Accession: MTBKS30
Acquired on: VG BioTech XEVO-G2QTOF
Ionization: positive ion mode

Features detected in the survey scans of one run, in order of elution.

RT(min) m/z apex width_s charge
6.42 596.257 5.7e2 1 -
6.42 466.235 7.6e2 1 1
6.43 470.199 5.2e2 1 -
6.43 528.288 5.0e2 1 -
6.43 710.240 1.1e3 3 -
6.44 595.254 1.2e3 2 -
6.44 625.257 7.1e2 3 1
6.44 307.170 6.5e2 2 -
6.44 673.280 8.5e2 1 1
6.44 675.229 1.4e3 3 -
6.44 655.269 6.6e2 1 -
6.44 163.039 4.5e2 3 -
6.45 517.236 4.4e2 1 -
6.45 536.248 5.9e2 1 -
6.45 625.242 4.3e2 1 1
6.45 672.276 8.9e2 1 1
6.45 536.238 7.2e2 1 -
6.46 589.209 1.3e3 2 -
6.47 517.228 4.7e2 2 -
6.47 536.240 6.4e2 2 -
6.48 674.232 7.4e2 1 -
6.48 709.390 4.7e2 1 -
6.49 618.307 6.0e2 1 1
6.49 530.201 4.6e2 1 -
6.50 618.304 5.8e2 2 -
6.53 158.961 9.4e2 3 -
6.53 565.210 6.8e2 2 -
6.55 163.039 5.0e2 3 -
6.56 110.020 4.4e2 1 -
6.56 449.101 4.3e2 1 -
6.59 316.104 4.9e2 1 -
6.59 324.091 4.8e2 2 2
6.60 1037.410 6.2e2 1 -
6.60 544.216 1.2e3 1 -
6.60 1054.394 4.4e2 1 -
6.60 491.171 8.0e2 4 -
6.60 316.108 6.0e2 1 -
6.60 475.174 8.9e2 2 -
6.61 333.587 5.6e2 1 -
6.61 1019.356 4.9e2 1 1
6.61 431.187 4.5e2 3 1
6.61 550.150 5.4e2 1 -
6.61 326.087 4.5e2 2 -
6.61 1053.391 9.1e2 1 -
6.61 334.084 7.7e2 2 2
6.61 568.221 1.2e3 2 1
6.61 513.211 6.9e2 2 -
6.61 450.198 6.9e2 3 -
6.61 1022.416 5.4e2 1 -
6.61 544.223 1.5e3 1 -
6.61 556.255 9.8e2 4 -
6.61 546.169 4.8e2 1 2
6.61 566.145 4.4e2 1 -
6.62 1022.373 8.1e2 1 1
6.62 325.591 4.4e2 1 -
6.62 1053.364 1.4e3 2 -
6.62 316.108 6.0e2 2 -
6.62 475.166 6.0e2 1 -
6.62 538.167 4.4e2 1 2
6.62 1055.383 4.3e2 2 -
6.62 325.089 8.6e2 4 -
6.62 1022.405 5.7e2 1 -
6.62 1035.369 5.9e2 1 -
6.63 550.157 4.9e2 1 -
6.63 566.154 4.6e2 2 -
6.63 545.215 7.4e2 2 -
6.63 544.217 1.4e3 2 1
6.63 530.204 1.0e3 3 -
6.63 1019.371 7.0e2 2 -
6.63 565.148 1.5e3 4 -
6.63 325.085 7.1e2 2 -
6.64 1038.364 5.6e2 1 -
6.64 1038.392 7.7e2 1 -
6.64 334.081 7.1e2 1 -
6.64 550.162 5.8e2 1 -
6.64 1053.396 5.8e2 1 -
6.64 158.960 4.4e2 4 -
6.64 535.233 1.1e3 3 1
6.64 324.096 7.1e2 2 2
6.64 334.086 7.0e2 2 2
6.65 316.110 5.4e2 1 -
6.65 510.180 6.7e2 1 -
6.66 333.588 5.1e2 1 -
6.66 316.103 4.6e2 1 -
6.67 467.243 6.2e2 1 -
6.67 523.199 5.1e2 1 -
6.67 535.240 7.4e2 1 -
6.67 249.182 6.7e2 1 -
6.67 203.179 6.2e2 3 -
6.67 158.963 5.1e2 2 -
6.68 467.250 4.2e2 2 -
6.68 249.186 5.4e2 2 1
6.68 529.201 9.0e2 1 -
6.68 333.080 4.4e2 1 -
6.68 333.090 5.6e2 1 1
6.69 494.199 7.1e2 1 -
6.69 163.037 4.9e2 2 -
6.69 535.233 4.5e2 2 -
6.72 541.222 5.6e2 1 1
6.72 184.984 4.5e2 2 -
6.73 558.258 5.8e2 2 -
6.73 495.200 1.2e3 3 1
6.74 528.189 4.5e2 1 1
6.74 523.216 5.4e2 1 -
6.75 558.253 8.2e2 2 1
6.75 495.207 7.0e2 1 -
6.75 541.234 6.2e2 3 1
6.75 541.224 1.2e3 3 -
6.75 509.180 9.0e2 3 -
6.75 586.283 4.3e2 3 -
6.75 579.174 4.7e2 3 -
6.78 509.186 6.4e2 2 -
6.81 110.020 4.9e2 4 -
6.82 509.179 6.2e2 3 -
6.82 565.213 8.0e2 3 -
6.83 519.203 9.8e2 2 1
6.83 163.039 5.5e2 4 -
6.83 421.238 5.3e2 2 -
6.83 509.184 6.3e2 1 -
6.87 228.195 6.4e2 2 -
6.88 533.226 7.7e2 1 -
6.88 158.961 8.3e2 1 -
6.89 630.275 7.6e2 2 -
6.89 163.039 4.8e2 1 1
6.89 228.197 7.5e2 5 -
6.91 181.122 6.1e2 2 -
6.91 671.345 6.0e2 3 1
6.94 163.038 4.9e2 2 -
6.95 158.154 8.8e2 3 1
6.95 158.965 5.2e2 1 -
6.97 533.215 6.3e2 1 1
7.01 158.961 7.3e2 20 -
7.08 163.039 5.3e2 2 -
7.21 163.042 4.2e2 1 -
7.26 158.965 4.7e2 1 -
7.30 110.020 4.9e2 3 -
7.33 184.986 4.8e2 3 -
7.33 230.247 5.9e2 2 -
7.34 163.040 5.3e2 3 -
7.35 634.301 5.8e2 1 -
7.37 634.307 1.4e3 3 1
7.39 634.312 7.4e2 1 -
7.46 512.299 4.4e2 2 -
7.47 449.232 1.3e3 3 -
7.47 178.058 4.7e2 1 -
7.50 163.039 4.5e2 2 -
7.53 316.277 4.2e2 0 -
7.55 158.961 6.0e2 6 -
7.55 316.288 4.5e2 2 -
7.57 163.041 4.3e2 1 -
7.58 184.985 4.8e2 1 -
7.60 449.111 4.4e2 1 -
7.60 163.041 5.1e2 2 -
7.62 163.037 5.0e2 2 -
7.65 111.521 4.2e2 2 -
7.68 325.590 8.7e2 2 1
7.68 514.213 5.4e2 1 -
7.69 308.114 6.3e2 2 2
7.69 305.573 6.2e2 3 -
7.70 1023.378 1.2e3 1 1
7.70 326.087 1.2e3 5 -
7.70 556.257 6.7e2 3 -
7.70 172.170 5.7e2 3 -
7.70 529.227 7.5e2 3 -
7.70 1038.417 5.4e2 1 -
7.71 550.157 8.4e2 4 -
7.71 552.225 1.2e3 4 1
7.71 1059.346 6.0e2 3 -
7.71 1024.394 6.3e2 1 -
7.71 1049.851 4.7e2 2 2
7.72 304.574 1.2e3 4 2
7.72 475.176 4.9e2 1 -
7.72 1038.402 4.8e2 2 1
7.72 325.589 1.0e3 2 -
7.73 556.248 5.3e2 2 1
7.73 345.599 4.7e2 2 -
7.73 316.102 9.2e2 5 2
7.73 304.577 1.0e3 4 -
7.74 324.088 6.0e2 5 -
7.74 494.193 8.5e2 1 -
7.78 184.985 5.3e2 6 -
7.78 493.185 4.3e2 0 -
7.79 163.040 4.4e2 3 -
7.85 158.961 5.3e2 10 -
7.87 163.039 4.5e2 6 -
7.87 511.206 4.5e2 1 -
7.88 111.521 5.1e2 1 -
7.88 318.303 4.9e2 2 -
7.92 184.984 5.3e2 3 -
7.98 90.505 4.5e2 3 -
7.98 139.988 4.3e2 12 -
8.00 163.039 5.6e2 4 -
8.01 158.960 5.3e2 2 -
8.02 112.018 1.3e3 18 -
8.02 184.983 4.8e2 1 -
8.07 281.247 4.8e2 4 -
8.08 183.080 1.4e3 3 1
8.09 158.961 4.6e2 5 -
8.12 90.505 4.8e2 2 -
8.12 139.987 4.4e2 1 -
8.13 183.082 5.2e2 1 -
8.18 139.987 4.4e2 1 -
8.20 184.987 5.0e2 1 -
8.21 163.039 5.1e2 4 1
8.23 184.985 6.9e2 8 -
8.27 158.960 4.4e2 2 -
8.28 139.988 4.9e2 3 -
8.28 184.982 5.2e2 1 -
8.28 90.505 4.9e2 2 -
8.34 184.985 5.0e2 3 -
8.35 279.236 4.3e2 2 -
8.35 281.248 4.5e2 1 -
8.37 158.962 4.8e2 4 -
8.42 90.505 4.3e2 3 -
8.43 163.038 5.5e2 3 -
8.44 279.232 5.1e2 6 -
8.44 184.985 6.2e2 7 -
8.46 139.985 5.1e2 1 -
8.47 90.506 5.6e2 1 -
8.48 279.226 4.9e2 1 -
8.49 279.231 4.4e2 2 -
8.49 396.361 5.3e2 2 -
8.50 163.039 5.2e2 7 -
8.50 279.234 5.6e2 1 -
8.52 184.986 7.2e2 1 -
8.54 297.239 4.7e2 1 -
8.54 279.229 5.7e2 2 -
8.54 184.984 6.6e2 1 -
8.56 184.988 4.4e2 1 -
8.58 184.986 5.7e2 2 -
8.63 158.960 4.3e2 2 -
8.67 163.039 6.0e2 2 -
8.70 163.039 5.1e2 3 -
8.78 111.522 5.8e2 1 -
8.87 279.232 4.3e2 5 -
8.88 163.038 6.9e2 3 -
8.95 90.503 4.5e2 1 -
8.96 90.507 5.3e2 3 -
8.97 163.039 5.6e2 5 -
8.99 279.233 4.5e2 2 -
9.00 90.508 4.3e2 1 -
9.06 90.505 5.4e2 2 -
9.11 186.982 4.8e2 2 -
9.14 139.988 7.0e2 9 -
9.15 163.038 6.3e2 5 -
9.16 111.521 5.6e2 5 -
9.24 184.985 7.9e2 4 -
9.29 90.505 4.4e2 1 -
9.30 111.523 4.2e2 1 -
9.30 139.989 5.8e2 1 -
9.32 90.506 5.7e2 3 -
9.37 163.038 5.7e2 2 -
9.37 111.522 5.6e2 3 -
9.44 111.522 5.5e2 3 -
9.46 139.988 6.8e2 9 -
9.50 163.038 6.0e2 1 -
9.52 163.035 4.6e2 1 -
9.55 90.506 6.4e2 4 -
9.57 354.410 5.2e2 1 -
9.60 354.412 4.5e2 3 -
9.61 112.518 4.4e2 3 -
9.61 113.017 4.3e2 1 -
9.61 163.039 5.0e2 3 -
9.64 139.988 6.6e2 10 -
9.71 90.506 6.1e2 5 -
9.74 255.238 4.5e2 1 -
9.78 111.522 6.1e2 1 -
9.78 163.038 5.4e2 1 -
9.85 90.506 7.8e2 2 -
9.87 90.504 5.2e2 2 -
9.91 90.505 6.3e2 3 -
9.92 163.039 5.6e2 9 -
9.92 186.982 4.7e2 1 -
9.95 90.506 4.8e2 2 -
9.96 112.519 4.8e2 1 -
9.96 163.039 4.6e2 2 -
9.99 90.507 7.1e2 1 -
10.00 184.985 9.8e2 11 -
10.03 184.983 7.9e2 1 -
10.07 163.035 4.3e2 1 -
10.07 139.988 8.5e2 12 -
10.08 141.984 4.3e2 3 -
10.11 90.506 6.5e2 2 -
10.12 163.038 6.7e2 1 -
10.13 283.263 5.7e2 3 1
10.14 90.508 5.1e2 1 -
10.14 140.996 4.3e2 2 -
10.14 90.506 7.6e2 9 -
10.15 149.021 6.9e2 1 -
10.15 283.268 6.3e2 1 -
10.15 449.111 4.3e2 1 -
10.17 184.981 4.8e2 1 -
10.21 163.039 5.9e2 10 -
10.23 186.983 4.6e2 1 -
10.23 283.263 8.2e2 3 -
10.27 283.263 8.8e2 3 -
10.31 283.263 9.7e2 3 -
10.31 90.507 6.0e2 2 -
10.35 112.518 5.0e2 2 -
10.35 223.989 4.6e2 2 -
10.35 186.980 5.0e2 2 -
10.36 90.508 5.3e2 1 -
10.36 283.264 7.5e2 1 -
10.38 163.039 6.3e2 1 1
10.38 224.164 4.8e2 4 -
10.38 449.113 4.4e2 1 -
10.42 186.983 4.7e2 4 -
10.44 173.133 4.7e2 3 -
10.45 283.260 7.8e2 1 -
10.46 163.039 7.2e2 6 -
10.46 91.503 4.2e2 3 1
10.48 111.523 4.8e2 1 -
10.49 184.988 7.2e2 1 1
10.50 223.988 5.2e2 2 -
10.50 223.985 4.5e2 1 -
10.52 223.989 4.9e2 2 -
10.53 283.263 8.2e2 4 -
10.57 163.038 6.8e2 6 -
10.58 184.985 1.0e3 1 -
10.58 186.983 4.4e2 1 -
10.59 283.258 6.1e2 1 -
10.61 184.987 8.4e2 1 -
10.62 223.988 5.1e2 5 -
10.62 283.268 5.9e2 1 -
10.65 283.263 9.6e2 3 -
10.69 223.989 5.3e2 2 -
10.71 113.017 5.6e2 5 -
10.72 139.988 1.1e3 5 -
10.73 186.981 4.4e2 4 -
10.73 184.985 1.1e3 7 -
10.73 112.519 4.5e2 5 -
10.74 224.165 4.8e2 2 -
10.74 90.504 6.2e2 1 -
10.74 111.521 7.7e2 6 -
10.75 90.506 8.0e2 2 -
10.76 186.982 4.4e2 1 -
10.77 283.262 6.7e2 1 1
10.80 607.256 8.8e2 3 1
10.82 255.233 5.2e2 1 -
10.85 280.263 1.3e3 3 -
10.85 263.237 7.7e2 2 -
10.86 284.262 5.1e2 2 -
10.86 449.110 5.0e2 2 -
10.86 171.149 4.5e2 2 -
10.87 224.165 1.2e3 2 -
10.87 149.932 7.9e2 1 -
10.87 297.241 4.9e2 2 1
10.88 255.232 7.6e2 7 -
10.89 265.252 5.6e2 7 -
10.89 503.332 5.5e2 0 -
10.89 547.364 4.6e2 1 -
10.89 449.106 6.1e2 1 -
10.89 223.988 5.0e2 4 -
10.91 249.258 8.4e2 5 -
10.91 153.128 7.5e2 5 -
10.91 352.321 4.5e2 4 -
10.93 547.356 5.0e2 2 1
10.93 377.326 1.0e3 4 -
10.93 181.122 6.6e2 3 1
10.93 333.302 5.7e2 3 -
10.93 225.168 4.4e2 4 -
10.93 109.101 4.9e2 4 -
10.94 599.410 5.2e2 3 -
10.95 297.242 6.7e2 4 -
10.96 284.267 1.5e3 6 -
10.96 110.020 8.6e2 8 -
10.96 591.386 4.4e2 1 -
10.96 297.244 6.5e2 4 -
10.96 421.352 6.2e2 4 -
10.96 415.288 5.0e2 2 -
10.96 459.315 7.5e2 1 -
10.96 482.407 6.2e2 1 -
10.96 124.086 5.0e2 2 -
10.97 249.256 5.0e2 1 -
10.97 377.325 1.1e3 3 -
10.98 171.146 8.0e2 1 -
10.98 415.282 4.6e2 7 -
10.98 295.223 4.4e2 1 -
10.98 449.108 4.3e2 2 -
10.98 149.023 1.2e3 5 -
10.99 371.259 4.5e2 1 -
10.99 255.231 6.3e2 2 -
11.00 636.257 6.8e2 2 -
11.00 637.266 1.3e3 2 -
11.00 225.167 4.4e2 1 -
11.01 284.266 1.0e3 1 -
11.01 279.232 7.0e2 3 -
11.01 153.136 5.3e2 4 -
11.01 171.149 8.2e2 19 -
11.01 110.021 5.2e2 1 -
11.01 459.306 4.2e2 2 -
11.02 226.181 5.7e2 2 -
11.02 255.231 6.1e2 3 -
11.02 268.274 5.2e2 3 -
11.02 225.169 5.4e2 1 -
11.03 130.158 4.2e2 4 -
11.03 356.352 6.1e2 4 -
11.04 226.182 5.4e2 1 -
11.04 284.266 5.3e2 2 -
11.05 225.166 6.6e2 1 -
